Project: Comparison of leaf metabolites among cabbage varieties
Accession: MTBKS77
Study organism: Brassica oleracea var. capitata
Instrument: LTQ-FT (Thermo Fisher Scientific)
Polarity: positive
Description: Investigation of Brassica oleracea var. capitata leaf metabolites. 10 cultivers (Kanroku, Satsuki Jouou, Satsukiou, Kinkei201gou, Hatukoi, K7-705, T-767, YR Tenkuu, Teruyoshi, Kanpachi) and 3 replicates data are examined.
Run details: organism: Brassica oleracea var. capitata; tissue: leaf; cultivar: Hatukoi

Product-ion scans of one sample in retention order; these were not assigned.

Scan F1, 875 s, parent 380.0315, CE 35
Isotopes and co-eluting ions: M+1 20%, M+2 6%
| mz | INTENSITY |
| :--- | :--- |
| 311.907 | 999 |

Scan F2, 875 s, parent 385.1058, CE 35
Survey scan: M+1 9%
| mz | INTENSITY |
| :--- | :--- |
| 223.040 | 999 |
| 146.109 | 101 |
| 367.131 | 68 |
| 352.050 | 39 |
| 265.007 | 32 |
| 289.055 | 26 |

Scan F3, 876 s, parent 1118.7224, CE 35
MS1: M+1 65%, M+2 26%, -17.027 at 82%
| mz | INTENSITY |
| :--- | :--- |
| 681.443 | 999 |

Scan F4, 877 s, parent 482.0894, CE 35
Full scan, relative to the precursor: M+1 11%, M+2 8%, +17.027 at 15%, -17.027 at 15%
| mz | INTENSITY |
| :--- | :--- |
| 385.012 | 999 |
| 464.520 | 728 |
| 320.115 | 541 |
| 463.240 | 365 |
| 465.429 | 242 |
| 360.371 | 143 |
| 404.716 | 120 |
| 335.947 | 95 |
| 317.132 | 79 |
| 235.265 | 62 |
| 366.303 | 62 |
| 473.448 | 61 |
| 258.292 | 56 |
| 352.385 | 53 |
| 460.025 | 47 |
| 304.102 | 41 |
| 399.842 | 41 |
| 236.198 | 34 |
| 185.128 | 30 |
| 401.900 | 29 |
| 409.773 | 29 |
| 396.217 | 29 |
| 300.093 | 27 |
| 353.040 | 26 |
| 278.911 | 22 |

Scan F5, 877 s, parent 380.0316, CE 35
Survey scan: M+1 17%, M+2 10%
| mz | INTENSITY |
| :--- | :--- |
| 311.927 | 999 |

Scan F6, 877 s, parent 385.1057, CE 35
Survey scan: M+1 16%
| mz | INTENSITY |
| :--- | :--- |
| 223.035 | 999 |
| 146.178 | 105 |
| 367.037 | 61 |
| 352.171 | 35 |
| 289.085 | 22 |

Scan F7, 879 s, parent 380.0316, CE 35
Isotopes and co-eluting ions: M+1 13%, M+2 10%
| mz | INTENSITY |
| :--- | :--- |
| 311.913 | 999 |

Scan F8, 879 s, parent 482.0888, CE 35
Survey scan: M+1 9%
| mz | INTENSITY |
| :--- | :--- |
| 320.368 | 999 |
| 473.252 | 816 |
| 464.077 | 610 |
| 445.858 | 558 |
| 441.077 | 308 |
| 283.055 | 259 |
| 369.727 | 245 |
| 241.920 | 205 |
| 384.852 | 200 |
| 368.740 | 187 |
| 453.179 | 181 |
| 217.222 | 168 |
| 419.080 | 166 |
| 268.212 | 161 |
| 240.854 | 152 |
| 383.043 | 128 |
| 335.013 | 121 |
| 455.161 | 117 |
| 406.164 | 112 |
| 428.495 | 103 |
| 362.213 | 100 |
| 270.172 | 97 |
| 323.827 | 96 |
| 366.335 | 94 |
| 365.329 | 91 |
| 304.269 | 90 |
| 326.319 | 90 |
| 465.006 | 79 |
| 231.050 | 78 |
| 353.896 | 78 |
| 307.907 | 68 |
| 315.978 | 67 |
| 435.930 | 63 |
| 355.189 | 61 |
| 302.282 | 56 |
| 316.983 | 55 |

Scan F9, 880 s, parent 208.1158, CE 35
| mz | INTENSITY |
| :--- | :--- |
| 166.946 | 999 |
| 190.109 | 485 |
| 152.176 | 394 |
| 185.097 | 232 |
| 146.182 | 151 |
| 138.089 | 149 |
| 151.188 | 116 |
| 191.125 | 86 |
| 162.138 | 58 |
| 180.117 | 43 |
| 188.106 | 32 |
| 123.980 | 29 |
| 147.192 | 27 |
| 191.778 | 25 |
| 93.115 | 22 |

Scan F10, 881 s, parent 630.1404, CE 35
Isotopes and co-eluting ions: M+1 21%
| mz | INTENSITY |
| :--- | :--- |
| 611.234 | 999 |
| 428.172 | 872 |
| 465.162 | 749 |
| 464.502 | 677 |
| 385.140 | 608 |
| 612.192 | 604 |
| 358.002 | 584 |
| 506.921 | 555 |
| 195.040 | 391 |
| 567.704 | 372 |
| 376.170 | 349 |
| 493.076 | 328 |
| 599.399 | 317 |
| 420.307 | 315 |
| 555.356 | 299 |
| 549.512 | 294 |
| 297.306 | 292 |
| 558.733 | 268 |
| 449.775 | 249 |
| 298.103 | 235 |
| 565.450 | 234 |
| 318.075 | 224 |
| 368.441 | 223 |
| 411.228 | 222 |
| 506.317 | 217 |
| 416.170 | 205 |
| 441.373 | 201 |
| 584.383 | 195 |
| 442.822 | 192 |
| 397.115 | 173 |
| 497.247 | 165 |
| 480.004 | 128 |
| 255.176 | 96 |
| 329.237 | 79 |

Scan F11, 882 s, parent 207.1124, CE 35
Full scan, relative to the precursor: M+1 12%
| mz | INTENSITY |
| :--- | :--- |
| 151.109 | 999 |
| 133.042 | 509 |
| 145.185 | 329 |
| 89.051 | 223 |
| 189.010 | 61 |
| 190.114 | 45 |
| 175.195 | 38 |
| 101.107 | 29 |
| 166.094 | 21 |

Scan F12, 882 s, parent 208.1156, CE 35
| mz | INTENSITY |
| :--- | :--- |
| 167.025 | 999 |
| 190.177 | 436 |
| 152.144 | 281 |
| 151.067 | 252 |
| 184.936 | 202 |
| 134.150 | 180 |
| 138.119 | 146 |
| 180.215 | 129 |
| 166.178 | 101 |
| 133.088 | 100 |
| 146.089 | 88 |
| 191.241 | 84 |
| 89.112 | 74 |
| 170.103 | 57 |
| 145.003 | 53 |
| 172.167 | 50 |
| 176.224 | 43 |
| 186.208 | 26 |
| 161.187 | 23 |
